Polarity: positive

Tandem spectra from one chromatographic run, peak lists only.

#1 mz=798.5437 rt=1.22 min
'780.554': 999; '780.656': 28; '781.560': 490; '782.560': 130; '783.564': 24

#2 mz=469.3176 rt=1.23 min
'198.124': 50; '201.158': 51; '283.175': 167; '284.174': 87; '290.920': 48; '303.201': 48; '321.227': 50; '345.247': 48; '365.315': 62; '408.316': 50; '409.323': 73; '427.178': 50; '449.293': 117; '451.309': 200; '453.339': 87; '454.335': 92; '466.408': 50; '467.269': 50; '467.307': 999; '467.359': 124; '467.389': 90; '467.412': 97

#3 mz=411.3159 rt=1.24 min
'195.117': 175; '197.133': 250; '199.147': 275; '209.134': 248; '223.148': 165; '237.162': 207; '239.182': 208; '251.182': 224; '269.188': 455; '285.188': 161; '287.202': 271; '323.237': 313; '365.323': 192; '375.302': 925; '376.306': 177; '377.321': 269; '378.326': 211; '383.328': 229; '393.317': 999; '394.319': 297; '395.332': 165; '409.312': 381

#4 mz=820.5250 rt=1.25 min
'226.949': 34; '325.213': 70; '393.196': 63; '451.319': 42; '461.197': 24; '481.234': 50; '597.484': 54; '597.503': 43; '598.487': 32; '598.494': 25; '637.479': 999; '637.537': 62; '638.488': 464; '638.521': 59; '639.482': 114; '761.468': 213; '761.478': 171; '762.462': 106; '762.483': 107; '763.484': 26; '817.581': 27; '817.589': 29

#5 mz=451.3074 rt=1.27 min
'197.130': 80; '229.178': 88; '234.138': 77; '239.142': 284; '239.147': 502; '239.151': 364; '240.140': 117; '281.186': 80; '282.124': 80; '305.132': 93; '317.194': 106; '332.968': 77; '334.000': 77; '334.862': 85; '337.264': 77; '337.914': 77; '367.214': 151; '378.319': 109; '415.333': 80; '449.294': 999; '449.318': 266; '449.352': 90

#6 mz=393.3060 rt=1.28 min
'195.122': 532; '208.124': 168; '209.134': 471; '211.152': 194; '215.144': 152; '221.132': 252; '223.148': 205; '227.141': 349; '235.143': 134; '239.143': 132; '241.159': 350; '249.164': 235; '251.181': 301; '267.175': 512; '291.212': 165; '305.225': 200; '325.216': 147; '337.220': 152; '355.225': 150; '375.304': 999; '376.314': 139; '377.320': 130

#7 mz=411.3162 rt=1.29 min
'195.118': 493; '197.132': 330; '211.151': 342; '239.176': 292; '241.197': 295; '267.172': 248; '269.186': 521; '287.200': 999; '287.229': 261; '288.202': 254; '323.240': 578; '331.210': 302; '353.283': 380; '365.318': 292; '375.303': 367; '376.301': 264; '383.336': 330; '393.316': 993; '394.320': 261; '395.330': 628; '409.286': 324; '409.312': 657

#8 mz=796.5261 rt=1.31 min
'226.951': 76; '288.925': 31; '294.941': 28; '301.210': 62; '302.219': 29; '305.251': 30; '327.224': 48; '327.234': 28; '357.197': 30; '490.862': 29; '502.325': 32; '534.815': 28; '613.486': 36; '780.552': 999; '780.613': 30; '781.557': 345; '782.564': 42; '782.593': 31; '793.522': 34; '794.510': 33; '794.548': 66; '794.576': 114

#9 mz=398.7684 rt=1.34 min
'194.937': 436; '201.197': 201; '211.031': 276; '211.144': 321; '215.144': 258; '220.109': 241; '252.178': 281; '258.113': 235; '261.224': 224; '262.924': 299; '263.232': 913; '277.216': 999; '278.222': 390; '295.210': 276; '313.247': 264; '331.920': 304; '333.238': 385; '334.226': 207; '364.330': 270; '379.333': 539; '381.308': 253; '382.305': 511

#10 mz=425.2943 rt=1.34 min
'203.099': 208; '208.095': 183; '211.148': 183; '220.938': 448; '229.118': 170; '239.150': 999; '239.177': 224; '256.146': 176; '259.136': 205; '265.163': 192; '283.167': 250; '288.921': 208; '301.177': 522; '301.214': 166; '315.232': 186; '328.325': 295; '337.211': 221; '367.357': 455; '407.288': 349; '407.305': 339; '407.354': 208; '409.310': 336

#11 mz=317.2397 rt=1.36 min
'195.945': 143; '197.183': 143; '200.859': 161; '210.189': 168; '219.140': 161; '221.127': 155; '227.139': 186; '228.157': 155; '229.201': 168; '233.960': 174; '254.752': 199; '257.268': 155; '258.997': 174; '263.164': 161; '271.035': 186; '271.236': 186; '275.179': 223; '283.267': 149; '289.900': 149; '299.232': 168; '299.296': 155; '315.236': 999

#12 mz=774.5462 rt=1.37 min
'225.039': 46; '226.950': 224; '285.006': 58; '294.938': 46; '326.221': 46; '355.070': 102; '360.337': 57; '371.098': 66; '376.923': 52; '520.233': 64; '589.505': 50; '629.672': 49; '641.158': 66; '710.687': 54; '756.551': 999; '756.661': 71; '757.554': 559; '758.520': 51; '758.544': 92; '758.562': 80; '758.599': 47; '772.549': 100

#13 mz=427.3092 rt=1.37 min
'199.110': 416; '201.129': 278; '207.101': 270; '226.961': 324; '231.142': 258; '239.154': 474; '257.186': 289; '257.196': 332; '267.173': 605; '273.185': 312; '283.170': 258; '285.184': 694; '301.183': 451; '315.228': 336; '328.327': 347; '331.910': 258; '331.927': 571; '391.303': 336; '399.328': 482; '409.314': 999; '410.308': 455; '425.309': 474

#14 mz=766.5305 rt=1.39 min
'217.929': 40; '226.951': 393; '337.273': 49; '338.187': 40; '338.204': 93; '353.235': 105; '353.270': 41; '362.930': 54; '371.155': 38; '376.300': 40; '386.864': 46; '407.797': 50; '424.868': 50; '451.316': 54; '465.278': 52; '467.312': 49; '468.312': 42; '557.364': 36; '576.734': 36; '653.824': 45; '739.724': 38; '766.541': 999

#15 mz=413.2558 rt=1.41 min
'199.105': 135; '199.131': 112; '213.130': 232; '215.146': 185; '237.182': 116; '267.174': 228; '269.211': 128; '285.182': 135; '287.196': 177; '301.134': 312; '302.145': 169; '377.321': 149; '378.322': 157; '393.309': 638; '393.322': 508; '394.318': 436; '395.329': 308; '396.335': 159; '397.309': 159; '397.344': 183; '397.348': 249; '411.322': 999

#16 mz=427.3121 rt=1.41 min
'203.138': 263; '207.103': 445; '211.111': 325; '220.934': 554; '226.954': 474; '237.172': 428; '240.153': 245; '267.172': 999; '268.177': 297; '285.182': 674; '286.958': 417; '288.921': 445; '288.944': 348; '291.887': 285; '313.905': 297; '331.923': 925; '381.318': 508; '391.302': 285; '409.306': 548; '409.320': 508; '409.380': 342; '411.315': 377

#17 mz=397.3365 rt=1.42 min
'196.127': 349; '197.134': 260; '199.144': 281; '201.160': 297; '211.140': 224; '213.163': 349; '256.129': 442; '262.923': 588; '270.949': 390; '303.923': 364; '313.268': 421; '314.258': 291; '315.297': 307; '315.354': 198; '328.951': 250; '329.232': 239; '331.920': 265; '377.322': 448; '377.379': 260; '395.252': 271; '395.331': 375; '397.338': 999

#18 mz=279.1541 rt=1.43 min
'194.993': 111; '200.033': 88; '201.045': 999; '201.074': 134; '202.997': 254; '203.005': 269; '205.002': 127; '206.091': 84; '206.130': 100; '207.092': 123; '212.926': 92; '219.061': 646; '219.074': 138; '219.170': 115; '220.052': 84; '220.107': 81; '236.039': 111; '236.953': 84; '238.050': 150; '264.091': 92; '265.908': 108; '274.818': 127

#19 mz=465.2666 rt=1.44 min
'194.941': 380; '211.118': 392; '223.061': 559; '226.106': 380; '256.965': 606; '261.960': 523; '262.922': 701; '282.996': 392; '283.175': 999; '283.205': 428; '285.950': 464; '340.835': 428; '343.265': 416; '354.901': 392; '384.953': 404; '396.837': 642; '409.099': 404; '448.315': 404; '449.223': 404; '463.249': 452; '463.307': 523; '463.345': 511

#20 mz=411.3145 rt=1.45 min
'195.120': 119; '197.128': 145; '198.098': 88; '213.130': 102; '217.149': 79; '231.148': 77; '234.138': 99; '253.193': 85; '253.214': 79; '267.176': 148; '285.218': 80; '287.193': 108; '343.133': 82; '367.335': 90; '393.316': 999; '394.323': 144; '394.331': 133; '395.331': 754; '395.365': 134; '395.409': 94; '396.330': 93; '409.306': 401

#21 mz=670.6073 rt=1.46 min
'198.951': 28; '226.940': 35; '226.953': 98; '245.222': 26; '294.926': 24; '315.919': 28; '320.296': 999; '320.325': 38; '320.347': 71; '321.293': 180; '329.243': 54; '334.309': 67; '335.312': 45; '391.371': 103; '394.925': 23; '408.393': 33; '529.908': 23; '550.698': 22; '582.158': 23; '597.644': 24; '648.510': 23; '653.597': 23

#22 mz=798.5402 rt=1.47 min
'218.966': 42; '226.950': 210; '244.926': 50; '256.961': 37; '308.973': 43; '330.838': 41; '340.266': 43; '420.922': 39; '466.893': 55; '516.309': 48; '539.507': 45; '780.519': 69; '780.550': 159; '781.526': 46; '781.561': 100; '782.567': 89; '795.573': 66; '796.546': 829; '796.561': 795; '796.591': 999; '796.638': 111; '796.682': 101

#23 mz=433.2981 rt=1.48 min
'221.939': 202; '226.952': 999; '266.904': 251; '295.968': 208; '305.136': 386; '306.141': 337; '324.070': 215; '335.378': 184; '362.900': 306; '365.907': 208; '370.902': 208; '384.338': 190; '385.331': 196; '389.224': 190; '414.349': 417; '415.305': 288; '421.826': 184; '430.300': 221; '431.287': 527; '431.310': 374; '431.336': 337; '431.356': 251

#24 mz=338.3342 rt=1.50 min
'212.195': 238; '226.215': 263; '227.215': 182; '233.229': 128; '234.229': 157; '235.242': 141; '237.250': 116; '247.246': 163; '249.260': 110; '252.244': 178; '253.878': 110; '254.246': 213; '254.291': 116; '265.253': 204; '265.265': 157; '268.277': 110; '282.278': 392; '294.218': 172; '303.303': 664; '321.315': 999; '321.338': 226; '322.902': 125

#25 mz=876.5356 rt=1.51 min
'263.241': 71; '283.018': 24; '329.237': 20; '337.274': 50; '599.505': 999; '600.510': 384; '601.511': 110; '859.551': 25; '860.529': 22

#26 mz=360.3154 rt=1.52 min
'195.046': 756; '214.932': 621; '222.879': 621; '238.879': 783; '244.154': 837; '245.965': 675; '252.203': 783; '262.118': 729; '264.913': 675; '266.910': 648; '274.937': 702; '283.145': 783; '287.002': 999; '292.919': 756; '296.946': 810; '305.279': 810; '318.889': 621; '341.141': 783; '342.151': 675; '343.279': 729; '344.102': 756; '352.216': 864

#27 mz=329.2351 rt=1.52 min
'194.941': 256; '197.133': 372; '202.875': 171; '203.093': 158; '209.095': 201; '212.107': 219; '212.147': 189; '216.948': 225; '221.011': 158; '230.001': 225; '249.123': 213; '257.044': 164; '258.886': 183; '275.194': 244; '277.186': 140; '296.111': 158; '312.325': 999; '313.217': 152; '313.288': 158; '313.366': 158; '314.022': 201; '318.197': 201

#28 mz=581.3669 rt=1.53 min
'203.050': 608; '205.074': 407; '254.208': 180; '258.112': 761; '272.944': 444; '306.283': 285; '311.921': 222; '342.137': 201; '371.223': 375; '397.241': 211; '397.367': 571; '398.372': 291; '424.840': 185; '428.261': 185; '514.858': 185; '537.218': 196; '537.788': 285; '542.777': 185; '543.694': 190; '562.423': 999; '563.431': 460; '579.498': 248

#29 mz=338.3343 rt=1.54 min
'195.173': 67; '209.190': 142; '212.068': 72; '212.201': 217; '223.210': 89; '226.216': 142; '233.224': 73; '240.231': 149; '241.235': 68; '254.244': 91; '254.250': 93; '261.249': 97; '265.239': 68; '265.253': 96; '268.265': 64; '282.282': 107; '296.331': 85; '303.306': 837; '304.308': 116; '321.316': 999; '321.345': 79; '322.318': 207

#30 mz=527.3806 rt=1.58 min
'224.968': 47; '225.100': 53; '226.955': 57; '244.972': 51; '250.155': 47; '250.970': 48; '254.977': 47; '255.905': 76; '266.915': 59; '275.893': 48; '304.951': 64; '327.204': 522; '327.226': 82; '352.903': 48; '391.044': 56; '392.893': 59; '434.859': 48; '454.263': 48; '467.316': 66; '469.336': 132; '525.388': 53; '527.388': 999

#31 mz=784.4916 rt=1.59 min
'226.953': 24; '245.226': 43; '263.235': 106; '337.273': 116; '338.275': 26; '350.268': 129; '351.274': 27; '599.503': 999; '599.570': 46; '600.507': 489; '600.585': 20; '601.509': 103

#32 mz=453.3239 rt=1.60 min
'198.950': 123; '202.932': 82; '209.059': 70; '218.936': 70; '235.109': 77; '239.019': 74; '239.149': 960; '239.168': 221; '240.148': 123; '245.980': 77; '246.896': 133; '260.923': 116; '315.386': 105; '317.193': 123; '323.820': 84; '393.313': 91; '414.258': 72; '419.386': 74; '435.319': 93; '435.333': 100; '435.365': 86; '451.320': 999

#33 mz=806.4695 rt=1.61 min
'207.998': 999; '208.022': 71; '208.025': 71; '226.954': 77; '263.241': 29; '401.302': 44; '461.202': 39; '575.504': 49; '576.505': 38; '599.498': 227; '599.507': 227; '600.490': 46; '600.514': 99; '600.547': 29; '621.483': 118; '622.474': 43; '622.481': 47; '785.591': 107; '786.593': 75; '803.610': 118; '804.554': 29; '804.612': 38

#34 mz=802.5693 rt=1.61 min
'198.959': 93; '207.998': 999; '226.950': 317; '401.297': 72; '453.327': 76; '461.225': 57; '575.507': 119; '599.511': 236; '600.500': 185; '621.472': 53; '719.431': 63; '719.472': 65; '736.534': 96; '758.405': 54; '784.586': 937; '785.552': 96; '785.591': 531; '786.600': 156; '799.520': 128; '799.542': 60; '799.573': 222; '800.569': 245

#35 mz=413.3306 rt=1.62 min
'197.130': 432; '206.128': 234; '215.139': 347; '229.160': 241; '269.184': 319; '270.906': 262; '271.208': 793; '278.888': 326; '283.243': 269; '289.213': 354; '303.263': 383; '359.263': 404; '367.334': 319; '394.326': 468; '395.295': 248; '395.333': 496; '396.337': 319; '397.330': 517; '397.350': 999; '398.347': 687; '411.329': 432; '413.332': 673

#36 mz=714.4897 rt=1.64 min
'245.228': 30; '263.237': 127; '264.239': 24; '337.273': 93; '338.277': 20; '417.241': 59; '418.244': 22; '599.504': 999; '600.508': 454; '600.543': 51; '601.509': 113; '697.480': 58; '698.479': 33; '698.499': 23

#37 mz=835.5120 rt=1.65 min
'226.951': 45; '226.955': 60; '226.970': 46; '263.235': 65; '267.927': 41; '271.189': 44; '337.273': 57; '401.301': 56; '401.307': 41; '461.200': 49; '461.219': 47; '473.202': 68; '510.158': 44; '575.507': 999; '575.568': 52; '576.509': 289; '577.510': 107; '622.482': 72; '719.459': 62; '741.445': 118; '742.446': 93; '763.421': 110

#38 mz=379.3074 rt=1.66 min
'195.122': 589; '245.003': 110; '250.087': 183; '265.966': 128; '277.043': 121; '311.132': 117; '322.949': 209; '328.278': 106; '330.899': 106; '333.054': 304; '333.275': 183; '337.980': 326; '346.314': 428; '347.300': 406; '348.160': 132; '361.316': 999; '361.335': 348; '362.302': 168; '362.317': 150; '362.389': 143; '363.314': 256; '377.318': 476

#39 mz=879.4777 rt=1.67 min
'286.990': 695; '461.205': 305; '462.206': 94; '510.143': 190; '599.499': 74; '600.506': 63; '601.520': 305; '601.555': 77; '602.524': 145; '615.500': 61; '741.452': 87; '741.465': 79; '742.452': 99; '763.431': 999; '764.432': 426; '765.445': 103; '818.380': 96; '831.413': 585; '832.418': 201; '833.419': 120; '833.441': 93; '877.391': 114

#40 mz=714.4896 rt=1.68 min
'245.227': 35; '263.237': 131; '264.241': 21; '337.275': 114; '417.241': 56; '599.504': 999; '599.572': 30; '600.508': 478; '601.511': 105; '697.479': 66; '698.485': 31

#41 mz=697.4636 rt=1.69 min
'205.121': 65; '205.140': 65; '219.086': 63; '226.955': 121; '245.224': 130; '263.232': 76; '299.053': 67; '301.246': 61; '310.285': 61; '338.291': 65; '460.769': 63; '565.503': 67; '599.508': 999; '599.554': 190; '599.573': 80; '600.482': 91; '600.507': 532; '600.560': 97; '601.512': 108; '658.324': 71; '662.336': 80; '697.473': 143

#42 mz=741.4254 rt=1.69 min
'225.128': 107; '226.131': 22; '243.137': 47; '423.287': 23; '441.295': 32; '461.205': 999; '461.264': 27; '462.208': 290; '463.203': 37; '477.194': 23; '639.492': 21; '739.489': 39; '739.503': 32

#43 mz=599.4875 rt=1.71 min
'196.153': 312; '198.976': 375; '226.953': 999; '242.258': 354; '255.237': 458; '284.169': 333; '297.910': 385; '306.870': 406; '319.252': 666; '320.271': 905; '336.292': 343; '338.274': 551; '347.198': 312; '361.301': 323; '366.950': 385; '374.922': 323; '401.301': 500; '415.059': 333; '415.268': 500; '419.882': 406; '461.198': 530; '556.334': 333

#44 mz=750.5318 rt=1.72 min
'320.254': 479; '496.324': 999; '570.488': 343; '588.495': 385; '588.503': 334

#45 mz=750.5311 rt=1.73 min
'320.255': 549; '496.322': 999; '497.327': 310; '570.484': 491; '588.494': 333

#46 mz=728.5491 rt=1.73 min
'247.241': 30; '247.247': 27; '259.242': 119; '264.269': 34; '272.260': 145; '272.280': 28; '276.269': 999; '277.271': 205; '294.279': 120; '338.304': 28; '350.307': 34; '368.316': 53; '530.493': 188; '531.497': 59; '532.505': 46; '548.505': 551; '549.509': 213; '550.514': 36; '566.516': 39; '710.558': 699; '711.562': 329; '712.566': 77

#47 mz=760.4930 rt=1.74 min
'239.235': 49; '263.237': 42; '313.274': 75; '314.278': 25; '326.268': 21; '337.272': 48; '350.272': 54; '575.504': 999; '576.506': 382; '577.511': 80

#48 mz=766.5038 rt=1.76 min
'226.982': 259; '243.941': 188; '263.238': 233; '295.216': 178; '431.995': 249; '446.895': 198; '533.130': 193; '575.499': 649; '575.522': 335; '575.557': 223; '576.509': 862; '577.511': 670; '577.538': 299; '577.578': 173; '578.516': 999; '578.529': 994; '579.519': 482; '750.556': 436; '751.562': 284; '763.549': 396; '764.553': 821; '764.602': 203

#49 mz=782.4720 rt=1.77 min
'207.998': 999; '209.000': 43; '415.220': 24; '433.234': 23; '439.222': 20; '575.511': 164; '576.504': 104; '577.513': 22; '597.488': 88; '598.487': 31; '599.495': 25; '599.508': 30; '750.551': 25

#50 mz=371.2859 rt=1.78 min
'201.166': 696; '202.166': 202; '216.185': 303; '223.160': 303; '227.144': 330; '229.207': 398; '231.135': 313; '241.153': 298; '245.148': 313; '246.025': 197; '255.172': 632; '257.228': 218; '259.169': 536; '268.258': 308; '269.191': 244; '273.190': 526; '287.200': 558; '300.899': 191; '301.219': 361; '315.231': 313; '353.281': 999; '353.302': 441

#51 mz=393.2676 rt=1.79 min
'195.124': 896; '208.179': 75; '209.132': 89; '210.065': 75; '210.132': 106; '215.145': 85; '217.156': 106; '218.872': 93; '235.145': 156; '249.166': 154; '250.164': 146; '250.175': 140; '253.196': 128; '269.186': 132; '281.187': 81; '290.929': 83; '311.240': 89; '335.274': 77; '375.308': 999; '375.333': 242; '376.309': 438; '380.255': 81

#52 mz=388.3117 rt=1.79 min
'197.134': 350; '198.136': 127; '200.154': 155; '201.165': 758; '215.179': 553; '223.146': 332; '223.172': 141; '229.196': 159; '237.164': 197; '237.226': 132; '241.158': 165; '243.210': 133; '255.172': 474; '259.169': 460; '269.191': 310; '273.188': 176; '274.188': 135; '279.230': 284; '287.203': 205; '353.287': 999; '354.288': 336; '371.296': 770

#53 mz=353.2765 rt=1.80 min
'199.144': 239; '208.038': 265; '208.884': 239; '209.157': 256; '218.862': 274; '220.925': 371; '220.964': 265; '222.934': 318; '226.892': 283; '232.884': 433; '236.880': 292; '254.911': 248; '256.985': 274; '258.861': 248; '267.896': 265; '271.070': 327; '271.905': 256; '295.892': 248; '327.932': 265; '338.345': 645; '348.914': 610; '353.276': 999

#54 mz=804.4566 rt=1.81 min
'226.950': 58; '229.978': 53; '393.276': 239; '394.287': 63; '433.310': 116; '434.313': 89; '436.325': 71; '437.209': 203; '461.205': 394; '462.209': 97; '717.443': 999; '717.511': 61; '718.436': 307; '718.458': 324; '719.453': 94; '738.563': 119; '739.412': 53; '802.501': 74; '802.520': 81; '802.533': 81; '802.549': 67; '802.584': 100

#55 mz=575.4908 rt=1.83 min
'205.075': 814; '226.975': 443; '236.270': 443; '242.919': 485; '242.938': 814; '291.257': 471; '308.696': 528; '336.840': 457; '336.865': 528; '348.040': 514; '363.787': 614; '370.843': 500; '371.760': 585; '422.895': 471; '428.879': 500; '440.910': 557; '471.793': 885; '473.360': 657; '489.805': 999; '515.681': 542; '549.159': 756; '561.778': 514

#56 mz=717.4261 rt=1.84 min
'225.124': 57; '226.130': 29; '243.135': 30; '252.267': 38; '263.232': 27; '264.271': 179; '282.282': 24; '357.272': 27; '437.200': 533; '438.209': 75; '461.205': 999; '461.273': 37; '461.304': 27; '462.208': 300; '536.508': 29; '599.506': 236; '599.560': 27; '600.509': 174; '601.484': 24; '601.519': 69; '698.484': 31; '698.558': 56

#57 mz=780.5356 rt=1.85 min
'208.002': 631; '263.241': 127; '288.918': 117; '329.244': 117; '357.273': 172; '421.146': 147; '437.202': 254; '437.219': 123; '461.204': 230; '493.242': 106; '500.310': 118; '523.183': 95; '524.180': 118; '575.509': 358; '597.489': 103; '733.404': 213; '733.415': 171; '734.414': 291; '739.391': 130; '739.429': 999; '777.518': 95; '777.569': 96

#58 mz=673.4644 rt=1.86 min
'214.946': 78; '228.148': 81; '238.939': 88; '258.930': 83; '264.241': 98; '265.247': 76; '287.181': 91; '314.134': 78; '325.306': 103; '357.271': 91; '358.336': 78; '393.309': 78; '407.280': 78; '511.116': 78; '537.210': 81; '548.872': 127; '572.049': 88; '575.508': 999; '575.551': 86; '576.513': 419; '594.814': 110; '604.246': 110

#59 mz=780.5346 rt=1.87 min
'207.996': 153; '208.001': 177; '226.951': 117; '421.141': 78; '423.155': 78; '437.200': 171; '437.213': 129; '439.151': 74; '461.211': 177; '502.335': 67; '520.342': 82; '523.172': 90; '575.497': 192; '599.504': 107; '718.495': 69; '733.399': 129; '733.418': 199; '733.440': 132; '734.414': 188; '739.425': 999; '740.451': 71; '742.426': 77

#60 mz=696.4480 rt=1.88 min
'226.953': 142; '239.234': 164; '245.231': 107; '263.232': 115; '263.263': 107; '309.281': 72; '313.269': 70; '338.271': 58; '356.966': 74; '439.217': 78; '493.234': 69; '493.250': 58; '575.501': 999; '575.530': 115; '576.507': 553; '577.508': 147; '578.513': 386; '597.489': 699; '598.440': 66; '598.488': 320; '600.498': 64; '631.450': 61
